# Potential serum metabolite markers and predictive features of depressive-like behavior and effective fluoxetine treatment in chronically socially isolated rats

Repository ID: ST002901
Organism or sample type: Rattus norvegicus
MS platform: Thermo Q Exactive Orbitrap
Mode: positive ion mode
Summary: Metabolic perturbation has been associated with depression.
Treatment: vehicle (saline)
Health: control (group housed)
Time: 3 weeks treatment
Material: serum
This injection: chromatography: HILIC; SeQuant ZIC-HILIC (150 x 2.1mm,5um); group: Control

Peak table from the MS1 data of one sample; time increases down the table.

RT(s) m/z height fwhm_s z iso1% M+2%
158 329.9880 3.3e5 13 - - -
158 267.0967 2.7e5 13 - - -
158 626.4606 1.6e5 13 - - -
158 168.0765 1.4e5 13 - - -
158 183.0761 6.4e4 20 - - -
158 100.0391 5.0e4 37 - - -
158 126.0660 4.5e4 17 - - -
158 256.2993 4.0e4 33 - - -
158 71.0603 2.6e4 27 - - -
161 649.4740 1.5e6 10 1 43 -
161 373.1334 8.3e5 13 1 16 35
161 108.0475 2.9e5 17 - - -
161 90.0370 2.3e5 13 - - -
161 429.3715 2.1e5 37 1 32 -
161 366.3354 1.5e5 37 - - -
161 206.1018 1.2e5 33 - - -
161 120.0805 1.1e5 27 - - -
161 203.1174 1.1e5 13 - - -
161 258.0787 1.0e5 13 - - -
161 390.3352 9.5e4 40 - - -
161 278.1224 8.6e4 13 - - -
161 212.1487 7.9e4 20 - - -
161 343.3390 6.6e4 30 - - -
161 171.1375 5.1e4 37 - - -
161 371.3701 3.9e4 20 - - -
161 97.0394 2.8e4 20 - - -
164 147.0761 8.6e5 13 - - -
164 132.0475 4.6e5 13 - - -
164 129.0655 4.4e5 13 - - -
164 598.4296 4.3e5 17 1 36 -
164 127.0387 2.6e5 17 - - -
164 210.1483 1.9e5 20 - - -
164 405.3713 1.5e5 13 1 29 -
164 172.0398 1.5e5 10 - - -
164 384.1194 1.1e5 17 - - -
164 150.0643 6.6e4 13 - - -
164 255.1122 6.0e4 20 - - -
164 398.0991 5.5e4 13 - - -
164 368.3511 5.1e4 33 - - -
164 100.5311 4.4e4 13 - - -
